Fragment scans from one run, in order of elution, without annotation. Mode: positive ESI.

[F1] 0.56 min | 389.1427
86.097:2|149.023:31|167.034:4|215.142:1|389.141:100

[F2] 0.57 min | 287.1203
86.097:8|99.046:3|123.044:5|135.046:3|139.041:4|173.015:3|175.121:4|191.025:3|227.089:100|228.096:12|
230.081:6|272.165:4

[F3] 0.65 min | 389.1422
86.098:1|89.061:1|149.023:31|167.034:4|389.141:100

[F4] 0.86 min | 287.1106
113.061:2|116.072:2|123.044:39|135.046:7|139.041:10|151.041:7|163.039:9|187.030:4|199.067:2|217.078:6|
227.093:4|243.056:2|261.059:4|287.110:100

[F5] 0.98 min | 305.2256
86.098:1|123.046:1|127.040:1|147.077:1|175.074:1|199.067:1|217.074:2|227.088:1|245.073:2|305.225:100

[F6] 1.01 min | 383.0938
125.097:3|138.892:3|172.962:3|183.102:6|185.042:23|199.067:3|217.078:3|221.026:3|221.046:15|223.096:9|
225.112:4|252.140:3|276.906:3|383.093:100

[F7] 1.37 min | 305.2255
99.045:1|123.044:2|139.041:1|143.108:1|149.096:1|153.093:1|207.138:1|225.152:1|305.225:100

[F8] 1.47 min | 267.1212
85.030:5|97.030:5|98.977:5|99.046:7|109.066:5|116.987:4|125.061:6|139.041:5|153.055:9|185.081:18|
192.056:5|245.014:7|264.079:5|267.125:100

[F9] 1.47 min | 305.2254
123.044:1|139.039:1|149.096:1|207.141:2|225.148:2|305.225:100

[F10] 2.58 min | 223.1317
95.050:16|99.044:38|107.086:15|109.065:19|119.086:17|121.101:17|123.081:28|125.096:12|137.096:15|149.096:19|
165.091:14|167.106:15|207.138:36|223.130:100

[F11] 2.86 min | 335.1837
95.050:5|99.044:6|107.086:4|109.065:5|120.081:4|123.081:5|163.112:5|181.049:8|191.106:5|207.138:8|
225.148:5|251.125:5|283.153:6|335.182:100

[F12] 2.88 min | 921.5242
181.051:1|921.523:100

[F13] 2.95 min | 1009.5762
1009.575:100

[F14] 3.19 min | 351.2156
93.070:7|95.086:5|99.044:9|107.086:5|109.065:8|121.065:5|123.080:5|125.096:7|135.080:5|149.096:5|
153.091:5|183.102:5|333.210:6|351.220:100

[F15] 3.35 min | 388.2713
99.044:91|101.060:50|107.086:85|109.065:59|123.081:57|125.096:87|137.060:75|143.107:83|167.070:75|177.057:60|
181.050:100|209.081:58|291.195:50|307.190:53

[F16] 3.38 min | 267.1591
81.070:53|85.065:44|93.070:51|95.086:46|99.044:80|107.086:54|109.065:51|121.101:43|123.081:54|191.107:45|
209.117:49|231.138:42|249.148:64|267.162:100

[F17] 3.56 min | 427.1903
93.070:61|95.086:52|99.044:88|107.086:75|109.065:66|123.044:93|123.081:57|125.096:100|127.076:56|149.096:55|
151.039:69|177.055:92|247.137:56|275.128:66

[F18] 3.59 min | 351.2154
93.070:12|95.086:13|99.044:15|107.086:13|109.065:10|111.081:9|123.080:10|125.096:13|149.096:10|183.101:14|
209.117:12|293.174:18|333.205:17|351.214:100

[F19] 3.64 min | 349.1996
93.070:5|95.086:5|99.044:9|101.060:6|107.086:7|109.065:5|119.086:5|123.080:5|125.096:6|183.101:6|
293.174:5|315.195:5|333.205:7|349.198:100

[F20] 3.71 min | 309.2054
93.070:27|95.086:25|99.044:84|107.086:32|109.065:34|123.081:33|125.096:42|127.112:47|153.091:25|163.112:27|
205.122:100|223.133:71|291.195:79|309.209:54

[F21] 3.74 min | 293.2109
81.070:71|93.070:73|95.086:74|99.044:80|99.081:65|107.086:100|109.065:58|123.080:63|125.096:59|127.112:75|
133.101:57|151.112:60|251.106:96|293.215:67

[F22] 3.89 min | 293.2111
81.070:91|93.070:72|95.086:97|99.044:68|107.086:100|109.101:77|119.086:68|123.081:66|125.096:83|149.096:64|
151.112:78|275.205:67|277.220:96|293.215:75

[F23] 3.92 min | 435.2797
81.070:5|93.070:5|95.086:5|107.086:6|121.065:5|123.081:5|125.096:6|149.060:5|153.091:5|167.070:7|
181.050:7|209.080:7|377.230:7|435.278:100

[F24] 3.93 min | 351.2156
81.070:11|93.070:13|95.086:15|99.044:16|107.086:14|109.065:13|109.102:10|119.086:11|123.081:13|125.096:17|
135.081:9|149.096:11|209.117:9|351.220:100

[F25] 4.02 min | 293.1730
81.071:47|93.070:72|95.086:66|99.044:66|99.081:48|107.086:69|109.102:54|119.086:48|123.042:54|123.081:64|
125.096:46|147.117:50|149.096:52|293.177:100

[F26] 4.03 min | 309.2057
81.070:56|93.070:63|95.086:71|99.044:100|99.081:54|107.086:78|109.065:54|109.101:54|123.081:82|125.096:64|
245.069:97|263.080:60|291.200:79|309.210:66

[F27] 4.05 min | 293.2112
81.070:70|93.070:94|95.086:89|99.045:80|99.081:92|107.086:100|109.101:71|119.086:68|121.101:74|123.081:79|
149.096:96|151.112:71|209.117:72|293.215:80

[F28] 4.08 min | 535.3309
81.071:5|89.060:6|107.086:7|123.081:6|125.096:9|137.060:6|227.127:6|335.183:8|379.208:5|393.227:6|
419.240:6|477.285:6|517.318:6|535.328:100

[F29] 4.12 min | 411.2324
81.070:10|93.070:10|95.086:10|99.044:11|107.086:13|109.065:8|109.101:12|121.101:8|123.081:8|125.096:16|
127.112:7|133.101:8|195.099:10|411.235:100

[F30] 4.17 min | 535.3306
93.070:7|99.045:6|107.086:9|109.065:7|109.101:6|125.096:12|137.059:7|153.091:6|227.126:6|309.167:7|
335.183:9|419.240:8|477.283:9|535.327:100

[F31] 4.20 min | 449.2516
81.070:21|97.102:20|107.086:23|109.101:21|123.081:20|125.096:35|133.065:20|137.060:27|189.112:27|193.121:20|
227.127:31|245.142:30|333.094:20|449.258:100

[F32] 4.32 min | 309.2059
81.070:64|93.070:72|95.086:77|99.044:92|107.086:74|109.065:57|109.101:55|123.081:59|125.096:61|133.101:57|
193.122:58|275.205:57|291.195:85|309.209:100

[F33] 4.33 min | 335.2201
81.070:5|93.070:5|95.086:6|99.044:3|107.086:7|109.101:4|119.086:4|121.101:4|123.081:4|125.098:4|
149.096:4|151.111:4|317.215:5|335.225:100

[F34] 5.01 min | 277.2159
81.070:89|93.070:77|95.086:100|105.070:49|107.086:66|109.102:52|119.086:42|121.101:59|133.101:49|135.117:49|
147.117:32|149.023:53|149.133:40|151.112:34

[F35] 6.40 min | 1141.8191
115.113:3|116.115:1|117.092:1|173.156:3|174.158:1|482.748:1|512.733:1|553.213:1|564.770:1|638.688:1|
739.728:1|742.406:1|1128.547:1|1141.814:100

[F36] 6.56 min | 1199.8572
115.076:1|115.112:9|116.116:1|117.092:6|117.155:1|173.155:5|174.158:5|175.133:1|436.733:1|447.348:1|
584.752:1|917.332:1|1199.857:100

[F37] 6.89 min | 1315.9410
92.898:2|115.112:2|117.092:3|173.155:3|174.158:3|265.101:2|433.341:2|437.250:2|450.548:2|698.970:3|
830.205:2|851.244:2|1075.440:3|1315.942:100

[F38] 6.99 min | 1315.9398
91.927:1|115.112:2|117.092:2|173.155:2|267.328:1|1011.507:1|1202.859:1|1274.161:1|1315.940:100

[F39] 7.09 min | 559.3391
95.050:4|127.023:7|128.924:7|149.098:5|204.954:9|222.964:81|223.970:5|224.964:7|261.019:4|278.999:7|
279.027:100|280.035:12|335.089:13

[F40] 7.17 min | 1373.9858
117.092:2|173.154:2|520.595:3|713.467:2|915.686:3|1083.311:2|1373.984:100

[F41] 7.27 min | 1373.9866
183.128:5|831.532:5|867.319:5|1373.987:100

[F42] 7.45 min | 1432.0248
108.146:4|285.359:4|596.001:5|722.258:5|925.942:5|1215.561:5|1432.029:100

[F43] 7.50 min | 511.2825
142.938:100

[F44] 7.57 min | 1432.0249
129.895:5|232.918:6|785.801:6|1178.291:6|1432.031:100

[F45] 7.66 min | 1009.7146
84.952:1|89.062:1|89.081:1|91.928:1|164.922:2|489.842:1|1009.715:100

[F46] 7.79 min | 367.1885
80.948:12|82.945:9|90.977:13|96.923:4|142.938:82|158.966:4|164.922:5|184.889:19|268.061:16|270.059:7|
309.088:14|311.091:5|367.189:100

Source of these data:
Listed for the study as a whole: Homo sapiens, environmental samples
MS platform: Orbitrap (Q-Exactive)
Preparation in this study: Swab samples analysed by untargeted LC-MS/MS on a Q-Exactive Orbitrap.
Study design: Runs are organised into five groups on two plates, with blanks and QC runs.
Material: swab
MassIVE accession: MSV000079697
